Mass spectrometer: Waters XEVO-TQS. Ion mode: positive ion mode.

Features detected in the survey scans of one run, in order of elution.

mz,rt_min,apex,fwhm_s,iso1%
124.131,4.32,1.1e7,13,-
358.697,4.32,1.0e7,13,-
140.329,4.38,2.6e7,35,-
833.074,4.38,1.2e7,13,-
833.586,4.38,1.2e7,16,-
833.458,4.38,1.1e7,16,-
831.474,4.38,1.1e7,13,-
833.906,4.38,1.0e7,13,-
123.875,4.38,9.6e6,25,-
834.098,4.38,9.5e6,13,-
292.441,4.75,3.5e7,16,-
456.447,4.75,3.4e7,16,-
620.250,4.75,3.4e7,13,-
374.893,4.75,3.3e7,16,-
456.383,4.75,2.8e7,13,-
457.087,4.80,3.3e7,16,-
128.485,4.85,3.5e7,25,-
344.934,4.85,1.9e7,16,-
345.126,4.85,1.8e7,22,-
344.998,4.85,1.8e7,22,-
344.678,4.85,1.8e7,19,-
485.828,4.90,3.0e7,193,-
486.853,4.90,3.0e7,177,-
487.365,4.90,2.7e7,177,-
487.109,4.90,2.6e7,180,-
344.806,4.90,2.0e7,16,-
344.742,4.90,2.0e7,16,-
262.992,4.90,1.5e7,32,-
487.173,4.96,2.6e7,174,-
262.864,4.96,1.5e7,35,-
263.184,4.96,1.4e7,19,-
486.981,5.01,2.8e7,174,-
262.608,5.01,1.3e7,25,-
262.544,5.01,1.2e7,19,-
263.056,5.06,1.6e7,32,-
262.800,5.06,1.6e7,32,-
145.195,5.06,1.2e7,19,-
486.789,5.12,3.4e7,177,-
486.917,5.12,3.1e7,155,-
178.870,5.12,2.8e7,104,-
487.429,5.12,2.7e7,193,-
179.062,5.12,2.5e7,161,-
178.806,5.12,2.4e7,161,-
178.934,5.12,2.4e7,95,-
487.621,5.12,2.4e7,187,-
181.111,5.12,2.2e7,92,-
181.047,5.12,2.1e7,92,-
178.678,5.12,2.0e7,89,-
180.599,5.12,1.7e7,82,-
178.614,5.12,1.7e7,85,-
180.535,5.12,1.2e7,57,-
178.998,5.17,2.6e7,101,-
179.126,5.17,2.3e7,161,-
178.742,5.17,2.2e7,161,-
179.190,5.17,2.1e7,98,-
181.239,5.17,2.1e7,92,-
181.175,5.17,2.1e7,92,-
179.318,5.17,1.9e7,85,-
144.619,5.17,1.3e7,47,-
178.550,5.17,1.2e7,47,-
144.555,5.17,9.9e6,38,-
460.415,5.17,9.6e6,22,-
358.825,5.22,2.1e7,120,-
356.905,5.22,1.7e7,76,-
356.841,5.27,1.8e7,79,-
356.713,5.27,1.5e7,82,-
250.637,5.27,1.4e7,22,-
357.033,5.33,1.5e7,79,-
357.161,5.33,1.2e7,41,-
356.393,5.33,1.1e7,41,-
388.656,5.33,9.9e6,38,-
181.367,5.33,8.7e6,25,-
181.303,5.38,1.5e7,85,-
356.969,5.38,1.5e7,76,-
359.594,5.38,1.1e7,28,-
140.201,5.43,2.8e7,95,-
139.945,5.43,2.8e7,95,-
267.538,5.43,2.4e7,123,-
180.791,5.43,2.1e7,92,-
356.777,5.43,1.6e7,82,-
609.689,5.43,1.2e7,63,-
140.009,5.48,3.1e7,92,-
140.073,5.48,2.9e7,95,-
139.817,5.48,2.6e7,92,-
180.727,5.48,1.9e7,92,-
140.329,5.48,1.7e7,70,-
485.764,5.48,1.7e7,165,-
356.585,5.48,1.5e7,79,-
240.522,5.48,1.1e7,51,-
459.967,5.48,1.1e7,25,-
251.149,5.48,1.1e7,13,-
349.159,5.48,1.1e7,25,-
139.881,5.54,2.9e7,92,-
139.689,5.54,2.3e7,89,-
180.983,5.54,2.3e7,89,-
139.625,5.54,2.0e7,92,-
356.457,5.54,1.2e7,70,-
542.222,5.54,9.6e6,28,-
402.099,5.54,9.1e6,13,-
179.254,5.59,2.2e7,89,-
487.685,5.59,2.0e7,187,-
139.561,5.59,1.7e7,85,-
799.215,5.59,1.1e7,28,-
402.291,5.64,1.3e7,79,-
710.118,5.64,1.0e7,35,-
609.625,5.64,1.0e7,41,-
460.095,5.64,9.8e6,19,-
267.602,5.70,2.9e7,127,-
268.242,5.70,2.8e7,133,-
139.753,5.70,2.6e7,89,-
140.265,5.70,2.2e7,92,-
180.919,5.70,2.2e7,92,-
610.201,5.70,1.2e7,70,-
140.137,5.75,2.7e7,95,-
180.855,5.75,2.1e7,92,-
180.663,5.75,1.9e7,89,-
358.697,5.80,1.8e7,120,-
513.737,5.80,1.6e7,92,-
270.290,5.80,1.4e7,85,-
798.703,5.80,1.3e7,79,-
609.561,5.80,1.0e7,28,-
798.511,5.85,1.1e7,57,-
799.087,5.91,1.3e7,60,-
542.350,5.91,1.1e7,63,-
487.557,5.96,2.4e7,177,-
799.023,5.96,1.1e7,70,-
709.990,5.96,1.1e7,28,-
487.045,6.01,2.6e7,184,-
798.639,6.01,1.1e7,73,-
487.237,6.06,2.8e7,174,-
487.493,6.06,2.5e7,187,-
358.313,6.06,1.6e7,117,-
359.146,6.06,1.4e7,79,-
798.447,6.06,1.1e7,41,-
402.419,6.06,1.0e7,19,-
303.644,6.12,2.1e7,177,-
356.649,6.12,1.5e7,82,-
359.082,6.12,1.4e7,79,-
144.555,6.12,1.2e7,22,-
402.355,6.12,1.1e7,51,-
268.178,6.17,3.2e7,130,-
267.730,6.17,3.2e7,117,-
267.666,6.17,3.0e7,127,-
267.474,6.17,2.0e7,127,-
358.505,6.17,2.0e7,120,-
144.875,6.17,1.9e7,117,-
144.811,6.17,1.9e7,130,-
145.195,6.17,1.8e7,79,-
358.377,6.17,1.7e7,123,-
144.619,6.17,1.6e7,44,-
252.877,6.17,1.4e7,76,-
357.097,6.17,1.3e7,76,-
341.797,6.17,1.3e7,25,-
358.890,6.22,2.0e7,120,-
359.018,6.22,2.0e7,85,-
487.749,6.22,1.9e7,149,-
358.761,6.22,1.8e7,120,-
250.893,6.22,1.5e7,85,-
356.521,6.22,1.3e7,73,-
341.861,6.22,1.2e7,25,-
489.989,6.22,1.1e7,28,-
268.306,6.28,2.2e7,136,-
251.021,6.28,1.6e7,79,-
251.085,6.28,1.5e7,73,-
341.541,6.28,1.2e7,25,-
621.978,6.28,1.2e7,16,-
798.959,6.28,1.1e7,63,-
622.042,6.28,1.1e7,35,-
799.151,6.28,1.1e7,70,-
686.499,6.28,1.0e7,35,-
358.953,6.33,1.9e7,79,-
358.569,6.33,1.8e7,120,-
445.949,6.33,1.2e7,38,-
798.767,6.33,1.1e7,76,-
250.573,6.33,1.1e7,32,-
358.633,6.38,2.0e7,123,-
358.441,6.38,1.9e7,123,-
145.259,6.38,1.4e7,41,-
253.005,6.38,1.4e7,85,-
252.941,6.38,1.4e7,63,-
252.685,6.38,1.4e7,35,-
252.749,6.38,1.3e7,44,-
341.989,6.38,1.3e7,32,-
252.813,6.38,1.3e7,66,-
577.812,6.38,1.2e7,28,-
253.069,6.38,1.2e7,32,-
252.557,6.38,1.1e7,32,-
341.925,6.38,1.1e7,16,-
250.957,6.43,1.6e7,127,-
268.434,6.43,1.3e7,63,-
445.885,6.43,1.1e7,25,-
387.888,6.49,1.6e7,165,-
760.427,6.54,2.8e7,57,-
144.939,6.54,2.3e7,111,-
402.035,6.54,1.4e7,85,-
402.099,6.54,1.3e7,196,-
334.756,6.54,1.2e7,54,-
832.946,6.59,3.5e7,25,-
832.690,6.59,3.5e7,25,-
832.626,6.59,3.5e7,28,-
833.074,6.59,3.4e7,25,-
685.347,6.59,3.4e7,32,-
832.882,6.59,3.3e7,28,-
685.987,6.59,3.3e7,28,-
685.795,6.59,3.3e7,35,-
760.363,6.59,3.3e7,32,-
833.010,6.59,3.3e7,25,-
833.394,6.59,3.2e7,25,-
833.202,6.59,3.2e7,25,-
833.778,6.59,3.1e7,28,-
833.522,6.59,3.1e7,25,-
833.138,6.59,3.1e7,28,-
686.115,6.59,3.1e7,70,-
833.266,6.59,3.1e7,25,-
833.650,6.59,3.1e7,25,-
685.731,6.59,3.1e7,28,-
834.034,6.59,3.0e7,32,-
833.586,6.59,3.0e7,32,-
685.475,6.59,3.0e7,57,-
833.906,6.59,3.0e7,28,-
833.842,6.59,3.0e7,25,-
834.162,6.59,3.0e7,25,-
833.714,6.59,2.9e7,25,-
833.970,6.59,2.9e7,25,-
686.243,6.59,2.9e7,25,-
833.330,6.59,2.9e7,25,-
831.474,6.59,2.8e7,32,-
834.098,6.59,2.7e7,25,-
831.410,6.59,2.5e7,38,-
834.226,6.59,2.4e7,28,-
761.003,6.59,2.4e7,57,-
760.619,6.59,2.2e7,35,-
686.435,6.59,2.1e7,47,-
144.747,6.59,1.9e7,149,-
761.195,6.59,1.9e7,54,-
150.189,6.59,1.9e7,22,-
686.499,6.59,1.9e7,25,-
683.362,6.59,1.8e7,44,-
609.689,6.59,1.7e7,51,-
761.323,6.59,1.7e7,19,-
686.947,6.59,1.6e7,25,-
686.627,6.59,1.6e7,63,-
610.265,6.59,1.5e7,82,-
709.862,6.59,1.5e7,98,-
233.928,6.59,1.3e7,13,-
835.186,6.59,1.2e7,16,-
760.235,6.64,3.5e7,28,-
760.299,6.64,3.5e7,25,-
685.411,6.64,3.3e7,25,-
685.859,6.64,3.2e7,35,-
685.667,6.64,3.2e7,28,-
685.603,6.64,3.2e7,38,-
685.283,6.64,3.1e7,28,-
686.179,6.64,3.1e7,25,-
685.923,6.64,3.1e7,32,-
686.051,6.64,3.0e7,41,-
760.491,6.64,2.7e7,54,-
760.555,6.64,2.6e7,38,-
760.683,6.64,2.5e7,35,-
760.939,6.64,2.4e7,47,-
761.131,6.64,2.4e7,25,-
760.811,6.64,2.3e7,54,-
760.747,6.64,2.2e7,57,-
757.355,6.64,2.2e7,57,-
761.067,6.64,2.2e7,25,-
760.875,6.64,2.2e7,35,-
686.371,6.64,2.0e7,57,-
145.131,6.64,1.9e7,114,-
388.400,6.64,1.9e7,184,-
305.628,6.64,1.7e7,263,-
687.011,6.64,1.7e7,22,-
761.387,6.64,1.7e7,19,-
686.755,6.64,1.6e7,32,-
388.528,6.64,1.6e7,165,-
686.563,6.64,1.6e7,44,-
686.819,6.64,1.5e7,16,-
687.075,6.64,1.5e7,22,-
834.610,6.64,1.5e7,16,-
761.451,6.64,1.5e7,16,-
362.730,6.64,1.5e7,152,-
387.824,6.64,1.5e7,165,-
388.592,6.64,1.4e7,133,-
402.227,6.64,1.4e7,142,-
687.203,6.64,1.3e7,13,-
240.522,6.64,1.2e7,47,-
402.419,6.64,1.2e7,51,-
710.438,6.64,1.1e7,16,-
683.426,6.70,3.2e7,32,-
833.458,6.70,3.2e7,25,-
686.307,6.70,2.4e7,47,-
334.692,6.70,2.3e7,187,-
388.080,6.70,2.1e7,187,-
149.868,6.70,2.0e7,19,-
761.259,6.70,2.0e7,41,-
149.740,6.70,1.8e7,16,-
387.952,6.70,1.7e7,184,-
687.139,6.70,1.6e7,16,-
117.985,6.70,1.6e7,82,-
326.626,6.70,1.4e7,16,-
709.925,6.70,1.4e7,158,-
233.864,6.70,1.3e7,13,-
150.253,6.75,2.3e7,25,-
145.003,6.75,2.2e7,149,-
149.932,6.75,2.1e7,22,-
609.817,6.75,1.9e7,120,-
610.137,6.75,1.8e7,136,-
610.009,6.75,1.8e7,136,-
150.317,6.75,1.8e7,16,-
609.945,6.75,1.7e7,139,-
609.753,6.75,1.7e7,133,-
609.561,6.75,1.7e7,41,-
610.201,6.75,1.6e7,44,-
610.073,6.75,1.6e7,133,-
609.881,6.75,1.6e7,123,-
239.882,6.75,1.5e7,161,-
609.625,6.75,1.4e7,38,-
326.369,6.75,1.3e7,28,-
709.798,6.75,1.2e7,44,-
402.291,6.80,1.3e7,76,-
359.018,6.91,1.1e7,16,-
180.919,6.96,1.3e7,13,-
180.855,7.01,9.9e6,16,-
162.993,7.07,3.0e7,16,-
163.057,7.07,2.7e7,16,-
162.929,7.07,2.6e7,16,-
162.801,7.07,2.5e7,16,-
163.185,7.07,2.5e7,16,-
163.249,7.07,2.4e7,16,-
163.121,7.07,2.4e7,16,-
162.865,7.07,2.4e7,16,-
162.673,7.07,2.3e7,16,-
162.737,7.07,2.3e7,16,-
162.609,7.07,2.0e7,16,-
275.156,7.07,1.7e7,16,-
275.092,7.07,1.7e7,16,-
179.318,7.07,1.2e7,19,-
250.893,7.17,1.7e7,22,-
251.085,7.17,1.4e7,19,-
513.737,7.17,1.2e7,22,-
751.018,7.22,1.2e7,60,-
750.826,7.22,1.1e7,35,-
751.082,7.28,1.3e7,54,-
750.890,7.28,1.1e7,60,-
760.683,7.28,1.1e7,25,-
324.897,7.33,2.4e7,13,-
145.131,7.33,1.9e7,13,-
326.561,7.33,1.7e7,54,-
326.498,7.33,1.6e7,25,-
760.555,7.33,1.3e7,38,-
760.747,7.33,1.1e7,44,-
761.131,7.33,9.7e6,25,-
326.433,7.38,1.5e7,22,-
326.882,7.38,1.4e7,13,-
179.190,7.44,2.4e7,47,-
178.678,7.44,2.1e7,47,-
178.614,7.44,1.7e7,44,-
178.550,7.44,1.3e7,41,-
402.355,7.44,1.2e7,66,-
334.756,7.44,1.2e7,28,-
760.811,7.44,1.1e7,44,-
267.794,7.49,2.4e7,28,-
179.254,7.49,1.7e7,54,-
268.306,7.49,1.6e7,28,-
358.890,7.49,1.6e7,25,-
358.825,7.49,1.3e7,25,-
358.953,7.49,1.2e7,16,-
533.709,7.54,1.2e7,95,-
751.210,7.54,1.0e7,22,-
577.940,7.59,1.9e7,218,-
490.373,7.59,1.7e7,149,-
490.117,7.59,1.7e7,209,-
490.245,7.59,1.6e7,184,-
358.697,7.59,1.3e7,19,-
358.761,7.59,1.3e7,16,-
750.762,7.59,1.2e7,57,-
267.922,7.65,3.0e7,120,-
268.050,7.65,2.9e7,79,-
268.114,7.65,2.4e7,136,-
268.178,7.65,2.3e7,127,-
269.778,7.65,2.2e7,28,-
270.034,7.65,2.1e7,76,-
270.098,7.65,2.0e7,70,-
267.602,7.65,1.9e7,28,-
269.650,7.65,1.8e7,28,-
269.586,7.65,1.8e7,28,-
270.162,7.65,1.7e7,28,-
358.569,7.65,1.6e7,25,-
339.749,7.65,1.6e7,104,-
340.005,7.65,1.5e7,104,-
340.069,7.65,1.4e7,98,-
402.163,7.65,1.4e7,161,-
358.505,7.65,1.3e7,28,-
446.333,7.65,1.2e7,28,-
344.038,7.65,1.1e7,22,-
162.033,7.65,1.1e7,28,-
340.133,7.65,1.0e7,22,-
341.669,7.70,2.0e7,127,-
117.921,7.70,1.7e7,79,-
358.377,7.70,1.3e7,28,-
665.760,7.70,1.2e7,25,-
